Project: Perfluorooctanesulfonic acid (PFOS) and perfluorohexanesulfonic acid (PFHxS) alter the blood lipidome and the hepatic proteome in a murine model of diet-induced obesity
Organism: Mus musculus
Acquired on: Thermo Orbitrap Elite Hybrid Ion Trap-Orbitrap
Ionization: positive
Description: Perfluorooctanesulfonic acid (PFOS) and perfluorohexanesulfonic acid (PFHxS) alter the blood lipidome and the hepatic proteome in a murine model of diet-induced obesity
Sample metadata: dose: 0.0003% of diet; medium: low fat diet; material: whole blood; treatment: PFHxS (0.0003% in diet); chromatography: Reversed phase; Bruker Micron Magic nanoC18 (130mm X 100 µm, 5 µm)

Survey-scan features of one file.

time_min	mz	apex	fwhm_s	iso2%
41.13	354.558	2.8e3	20	-
41.13	354.672	2.7e3	51	-
41.13	790.537	2.7e3	25	-
41.13	354.653	2.7e3	28	-
41.13	355.493	2.7e3	36	-
41.13	355.456	2.7e3	46	-
41.13	354.746	2.7e3	20	-
41.13	631.565	2.7e3	28	-
41.13	776.231	2.7e3	41	-
41.13	411.173	2.6e3	42	-
41.13	1335.345	2.6e3	35	-
41.13	610.985	2.6e3	36	-
41.13	478.997	2.5e3	46	-
41.13	1025.235	2.5e3	26	-
41.13	355.345	2.5e3	46	-
41.13	714.090	2.5e3	16	-
41.13	1264.322	2.5e3	20	-
41.13	355.396	2.4e3	30	-
41.13	1227.298	2.4e3	20	-
41.13	355.443	2.4e3	51	-
41.13	354.772	2.3e3	68	-
41.13	376.259	2.3e3	30	-
41.13	545.078	2.3e3	32	-
41.13	777.232	2.2e3	38	-
41.13	814.558	2.2e3	16	-
41.13	354.758	2.2e3	18	-
41.13	355.404	2.2e3	43	-
41.13	1220.344	2.1e3	41	-
41.13	439.203	2.0e3	41	-
41.13	355.410	2.0e3	74	-
41.13	1095.257	2.0e3	33	-
41.13	1151.280	2.0e3	37	-
41.13	535.006	1.9e3	32	-
41.13	551.328	1.9e3	29	-
41.13	531.101	1.9e3	38	-
41.13	354.788	1.9e3	35	-
41.13	453.219	1.9e3	36	-
41.13	681.134	1.9e3	16	-
41.13	1333.343	1.9e3	35	-
41.13	1226.300	1.9e3	35	-
41.13	389.305	1.9e3	18	-
41.13	355.514	1.8e3	35	-
41.13	545.116	1.7e3	43	-
41.13	354.686	1.7e3	61	-
41.13	354.532	1.7e3	22	-
41.13	811.667	1.7e3	30	-
41.13	384.951	1.7e3	25	-
41.13	721.593	1.6e3	26	-
41.13	771.077	1.6e3	32	-
41.13	801.160	1.6e3	36	-
41.13	814.630	1.6e3	37	-
41.20	579.104	1.3e4	36	28
41.20	521.135	1.1e4	48	-
41.20	667.175	5.5e3	32	-
41.20	521.116	5.0e3	38	-
41.20	355.333	4.5e3	29	-
41.20	565.053	4.1e3	38	-
41.20	354.700	3.1e3	29	-
41.20	443.104	3.0e3	43	-
41.20	355.504	2.7e3	16	-
41.20	354.634	2.5e3	24	-
41.20	355.381	2.4e3	37	-
41.20	355.356	2.4e3	28	-
41.20	355.473	2.3e3	20	-
41.20	354.662	2.3e3	61	-
41.20	355.461	2.3e3	51	-
41.20	354.567	2.2e3	36	-
41.20	354.681	2.0e3	51	-
41.20	492.034	1.8e3	38	-
41.20	756.552	1.7e3	24	-
41.20	354.725	1.7e3	62	-
41.20	354.589	1.5e3	36	-
41.20	778.210	1.4e3	39	-
41.27	355.334	2.6e3	77	-
41.34	746.604	8.8e3	38	-
41.34	608.987	6.0e3	38	-
41.34	744.588	3.9e3	35	-
41.34	491.034	2.9e3	50	-
41.34	354.809	2.9e3	36	-
41.34	354.800	2.0e3	52	-
41.34	565.565	1.8e3	24	-
41.34	640.072	1.7e3	36	-
41.34	772.620	1.7e3	40	-
41.34	553.015	1.7e3	28	-
41.34	710.167	1.6e3	41	-
41.34	384.987	1.6e3	32	-
41.34	775.480	1.5e3	30	-
41.34	684.007	1.3e3	50	-
41.34	685.004	1.0e3	34	-
41.34	713.124	9.0e2	37	-
41.34	495.265	9.0e2	98	-
41.41	639.627	1.2e4	32	-
41.41	401.021	1.2e4	86	23
41.41	369.086	7.7e3	46	-
41.41	788.613	6.0e3	38	-
41.41	506.086	5.6e3	46	-
41.41	735.572	5.2e3	38	-
41.41	366.372	5.2e3	38	-
41.41	763.592	5.2e3	40	-
41.41	702.212	4.1e3	38	45
41.41	507.083	3.8e3	39	-
41.41	493.049	3.7e3	46	-
41.41	536.966	3.2e3	46	-
41.41	720.589	3.2e3	30	-
41.41	397.117	3.1e3	44	-
41.41	457.083	3.0e3	32	-
41.41	355.468	2.7e3	40	-
41.41	355.479	2.6e3	39	-
41.41	393.296	2.6e3	25	-
41.41	595.583	2.3e3	32	-
41.41	354.575	2.2e3	48	-
41.41	355.439	2.2e3	26	-
41.41	460.987	2.1e3	44	-
41.41	719.577	2.1e3	38	-
41.41	433.065	2.1e3	45	-
41.41	354.731	2.0e3	41	-
41.41	354.706	1.8e3	41	-
41.41	355.548	1.7e3	55	-
41.41	356.335	1.7e3	44	-
41.41	763.197	1.7e3	52	-
41.41	914.193	1.7e3	39	-
41.41	411.133	1.6e3	25	-
41.41	443.068	1.6e3	44	-
41.41	420.031	1.5e3	42	-
41.41	1077.304	1.4e3	37	-
41.41	354.581	1.4e3	60	-
41.41	620.098	1.4e3	37	-
41.41	536.165	1.3e3	37	-
41.41	463.948	1.3e3	31	-
41.41	477.036	1.3e3	25	-
41.41	411.362	1.2e3	24	-
41.41	390.277	1.2e3	40	-
41.41	770.604	1.2e3	44	-
41.41	410.382	1.1e3	74	-
41.41	386.969	1.1e3	24	-
41.41	473.023	1.1e3	25	-
41.41	355.702	9.4e2	82	-
41.41	356.604	9.4e2	21	-
41.47	395.063	2.8e3	21	-
41.47	354.610	2.1e3	62	-
41.47	354.544	2.0e3	23	-
41.47	429.373	1.7e3	37	-
41.47	355.374	1.6e3	63	-
41.47	355.486	1.6e3	71	-
41.47	354.763	1.5e3	60	-
41.50	385.235	5.7e3	74	-
41.50	354.646	2.7e3	20	-
41.50	354.806	2.6e3	21	-
41.50	355.518	2.4e3	21	-
41.50	354.592	2.0e3	22	-
41.50	355.429	2.0e3	33	-
41.50	649.449	1.9e3	38	-
41.50	354.789	1.8e3	24	-
41.50	355.352	1.8e3	40	-
41.50	355.662	1.4e3	42	-
41.50	729.140	1.2e3	80	-
41.50	355.674	1.2e3	39	-
41.55	561.396	3.1e3	12	-
41.55	605.422	2.9e3	17	-
41.55	355.499	1.8e3	38	-
41.60	517.370	2.8e3	28	-
41.62	473.345	3.1e3	18	-
41.67	354.192	3.3e3	22	-
41.67	469.117	2.6e3	30	-
41.67	354.822	1.3e3	14	-
41.73	589.427	1.1e3	39	-
41.77	501.375	2.0e3	34	-
41.77	545.401	1.6e3	33	-
41.77	633.454	8.6e2	23	-
41.77	355.636	8.4e2	17	-
41.77	505.049	6.6e2	21	-
41.79	354.784	1.1e3	27	-
41.83	355.570	1.0e3	27	-
41.83	355.684	7.6e2	13	-
41.89	399.309	6.2e3	15	-
41.95	354.616	1.2e3	29	-
42.05	354.748	1.6e3	17	-
42.05	856.472	7.3e2	34	-
42.05	428.738	6.8e2	16	-
42.05	950.198	6.4e2	21	-
42.19	819.507	1.7e3	8	-
42.19	731.453	1.6e3	12	-
42.19	863.533	1.3e3	16	-
42.19	385.117	7.6e2	40	-
42.22	775.480	1.7e3	17	-
42.26	354.543	1.7e3	44	-
42.26	784.167	1.2e3	35	-
42.26	745.593	6.4e2	35	-
42.34	369.352	7.8e3	82	-
42.34	521.117	7.8e3	33	30
42.34	856.206	3.9e3	21	-
42.34	354.664	3.3e3	11	-
42.34	355.457	2.4e3	25	-
42.34	354.685	2.2e3	26	-
42.34	667.175	2.1e3	17	-
42.34	765.155	2.0e3	20	49
42.34	355.517	2.0e3	33	-
42.34	355.525	2.0e3	18	-
42.34	355.453	1.9e3	21	-
42.34	1081.260	1.8e3	23	-
